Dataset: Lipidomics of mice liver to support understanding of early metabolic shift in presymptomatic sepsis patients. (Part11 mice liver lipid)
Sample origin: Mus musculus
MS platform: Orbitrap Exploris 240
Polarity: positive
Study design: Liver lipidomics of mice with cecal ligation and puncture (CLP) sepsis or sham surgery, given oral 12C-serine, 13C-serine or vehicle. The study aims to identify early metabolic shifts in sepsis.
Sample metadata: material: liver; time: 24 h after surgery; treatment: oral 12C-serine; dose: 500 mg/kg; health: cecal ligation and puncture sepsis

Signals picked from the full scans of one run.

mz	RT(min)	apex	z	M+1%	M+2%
1464.990	14.99	1.4e5	1	89	-
736.644	15.00	3.5e5	1	49	-
741.600	15.00	2.0e5	1	46	-
681.845	15.00	1.3e5	-	-	-
757.576	15.00	1.2e5	-	-	-
758.575	15.00	1.2e5	-	-	-
927.702	15.01	1.8e5	1	42	-
792.707	15.01	1.6e5	1	70	-
620.707	15.01	1.2e5	-	-	-
762.660	15.02	4.1e5	1	47	24
906.776	15.02	3.1e5	1	64	-
911.730	15.02	2.5e5	1	64	-
767.616	15.02	2.4e5	1	66	-
783.591	15.02	1.7e5	1	78	-
819.725	15.02	1.2e5	-	-	-
932.791	15.03	2.4e5	1	60	-
937.748	15.03	1.9e5	1	69	-
888.708	15.03	1.5e5	1	68	-
919.678	15.03	1.3e5	-	-	-
652.660	15.04	3.2e5	1	36	-
686.644	15.04	2.3e5	1	46	-
664.661	15.04	2.3e5	1	47	-
220.935	15.04	2.0e5	-	-	-
914.723	15.04	1.5e5	1	62	-
962.838	15.04	1.2e5	-	-	-
674.642	15.05	1.7e5	-	-	-
778.581	15.06	1.4e5	-	-	-
895.333	15.06	1.2e5	-	-	-
869.146	15.06	1.2e5	-	-	-
795.629	15.07	1.4e6	1	55	19
853.681	15.07	5.9e5	-	-	-
839.667	15.07	3.4e5	-	-	-
721.207	15.07	1.1e5	-	-	-
788.579	15.09	1.4e5	-	-	-
921.312	15.09	1.2e5	1	89	-
920.311	15.09	1.1e5	-	-	-
740.220	15.10	1.8e5	-	-	-
890.779	15.10	1.2e5	-	-	-
793.632	15.11	4.0e5	1	49	-
789.681	15.12	5.1e5	-	-	-
809.605	15.12	3.1e5	1	81	37
1414.976	15.12	1.6e5	1	87	46
269.226	15.13	9.5e5	1	21	-
552.490	15.13	3.5e5	1	52	-
869.663	15.13	3.0e5	-	-	-
886.641	15.13	1.7e5	-	-	-
945.693	15.13	1.2e5	-	-	-
940.739	15.14	2.1e5	1	67	-
961.666	15.14	1.3e5	-	-	-
1445.945	15.16	4.9e5	1	80	38
1468.923	15.16	1.4e5	-	-	-
1491.009	15.16	1.3e5	1	67	-
1440.991	15.17	1.4e6	1	92	42
818.722	15.17	1.9e5	-	-	-
1054.296	15.17	1.6e5	1	80	94
783.588	15.17	1.5e5	1	71	-
885.637	15.18	2.8e5	-	-	-
1423.965	15.18	2.2e5	1	78	46
870.668	15.18	1.9e5	-	-	-
804.707	15.18	1.2e5	-	-	-
788.677	15.20	1.0e6	-	-	-
890.723	15.20	6.0e5	1	70	-
864.707	15.20	5.6e5	1	49	-
844.738	15.20	4.5e5	1	42	-
920.771	15.20	2.6e5	1	58	31
790.686	15.20	2.2e5	1	44	-
932.770	15.20	1.7e5	-	-	-
777.235	15.20	1.1e5	-	-	-
1449.979	15.21	1.2e6	1	81	39
745.657	15.21	1.1e6	-	-	-
870.754	15.21	1.1e6	1	60	22
856.739	15.21	7.1e5	1	60	-
757.649	15.21	7.1e5	-	-	-
936.822	15.21	3.2e5	1	56	-
946.785	15.21	2.7e5	1	67	-
992.885	15.21	2.6e5	1	59	-
830.724	15.21	2.5e5	1	56	-
599.503	15.21	2.4e5	-	-	-
906.755	15.21	2.0e5	-	-	-
964.853	15.21	2.0e5	1	69	-
855.718	15.21	1.6e5	-	-	-
941.784	15.21	1.6e5	-	-	-
978.865	15.21	1.3e5	-	-	-
789.574	15.21	1.2e5	1	81	-
819.647	15.22	9.8e5	1	47	19
842.719	15.22	9.1e5	1	49	-
835.621	15.22	6.4e5	1	66	30
882.754	15.22	6.3e5	1	58	-
1493.939	15.22	4.9e5	1	78	36
675.590	15.22	3.1e5	1	41	-
670.634	15.22	2.4e5	1	47	-
1487.932	15.22	2.2e5	1	81	69
881.735	15.22	1.8e5	-	-	-
957.761	15.22	1.2e5	-	-	-
569.419	15.22	1.1e5	-	-	-
945.772	15.23	2.1e5	-	-	-
740.554	15.23	2.0e5	-	-	-
839.624	15.23	1.5e5	-	-	-
886.750	15.23	1.3e5	-	-	-
690.501	15.23	1.2e5	-	-	-
906.849	15.25	1.7e5	1	77	-
895.679	15.26	3.1e5	1	70	-
845.663	15.27	1.2e6	1	57	-
896.769	15.27	9.2e5	1	63	-
966.755	15.27	3.1e5	1	66	29
987.683	15.27	1.7e5	1	81	-
802.691	15.27	1.4e5	1	48	-
739.886	15.27	1.2e5	-	-	-
913.748	15.27	1.2e5	-	-	-
861.636	15.28	9.7e5	1	58	-
895.757	15.28	5.2e5	-	-	-
1493.023	15.28	4.1e5	1	81	38
911.654	15.28	3.1e5	1	78	-
907.752	15.28	1.7e5	-	-	-
971.709	15.28	1.7e5	1	81	-
864.641	15.28	1.4e5	-	-	-
922.785	15.29	1.3e6	1	68	22
908.769	15.29	6.3e5	1	71	-
717.600	15.30	2.1e5	1	37	-
921.694	15.32	9.4e5	1	66	22
937.668	15.32	8.6e5	1	70	32
972.801	15.32	6.0e5	1	69	-
958.787	15.32	2.9e5	1	70	28
768.707	15.32	1.8e5	1	63	-
712.645	15.33	2.8e5	1	44	-
945.771	15.33	2.4e5	-	-	-
899.702	15.34	3.3e5	-	-	-
738.661	15.35	1.3e5	-	-	-
994.331	15.36	1.4e5	1	85	78
983.780	15.36	1.1e5	-	-	-
998.817	15.37	9.0e5	1	74	28
984.800	15.37	4.9e5	1	70	31
764.676	15.38	7.1e5	1	55	16
970.786	15.38	4.9e5	1	70	-
769.632	15.38	4.3e5	1	55	-
785.607	15.38	2.2e5	-	-	-
806.722	15.38	2.2e5	1	50	-
888.764	15.38	1.7e5	1	59	-
949.805	15.39	7.9e5	-	-	-
992.773	15.39	5.8e5	1	64	29
1443.006	15.39	4.7e5	1	81	35
820.737	15.39	4.3e5	1	56	-
997.728	15.39	3.6e5	1	61	-
1048.836	15.39	2.0e5	1	59	-
786.610	15.39	1.9e5	-	-	-
1447.962	15.39	1.7e5	1	93	50
1020.801	15.39	1.5e5	-	-	-
1013.699	15.40	3.6e5	1	73	41
875.652	15.40	1.7e5	1	48	-
772.567	15.40	1.3e5	-	-	-
859.678	15.40	1.2e5	-	-	-
795.647	15.41	9.7e5	1	60	14
811.622	15.41	6.1e5	1	56	-
828.706	15.41	1.5e5	1	61	-
1034.820	15.41	1.5e5	1	70	-
854.723	15.41	1.4e5	1	76	-
846.753	15.43	9.4e5	1	57	17
832.739	15.43	4.3e5	1	51	-
1130.317	15.43	1.4e5	1	64	49
831.720	15.43	1.2e5	-	-	-
1473.977	15.44	5.9e5	1	86	44
1451.996	15.44	2.9e5	1	84	44
1495.951	15.44	1.7e5	1	81	-
1128.316	15.44	1.2e5	1	98	-
857.734	15.45	2.7e5	-	-	-
724.537	15.45	1.2e5	-	-	-
710.519	15.45	1.2e5	-	-	-
858.755	15.46	1.0e6	1	53	-
934.785	15.46	7.0e5	-	-	-
933.767	15.46	2.4e5	-	-	-
880.739	15.46	1.9e5	1	76	-
648.739	15.46	1.3e5	-	-	-
913.668	15.47	1.2e6	1	69	-
623.001	15.47	1.9e5	2	68	-
890.723	15.47	1.6e5	1	64	-
1495.039	15.48	1.3e5	-	-	-
782.576	15.49	1.3e5	1	67	-
959.782	15.50	1.6e5	-	-	-
883.751	15.51	2.7e5	-	-	-
1010.816	15.52	2.1e5	-	-	-
999.741	15.52	1.4e5	-	-	-
968.770	15.53	1.1e6	1	60	-
973.726	15.53	5.3e5	1	64	30
989.699	15.53	4.8e5	1	66	38
1024.831	15.53	3.2e5	1	74	26
994.787	15.53	2.1e5	1	87	-
996.799	15.55	2.7e5	1	65	-
702.214	15.55	1.4e5	-	-	-
820.498	15.55	1.4e5	-	-	-
596.223	15.55	1.3e5	-	-	-
492.884	15.55	1.2e5	-	-	-
662.497	15.55	1.2e5	-	-	-
280.890	15.55	1.2e5	-	-	-
778.692	15.56	1.7e5	-	-	-
759.900	15.56	1.6e5	-	-	-
732.545	15.56	1.6e5	-	-	-
778.914	15.56	1.5e5	-	-	-
909.767	15.57	4.8e5	-	-	-
481.413	15.57	2.6e5	2	45	-
931.654	15.57	1.8e5	-	-	-
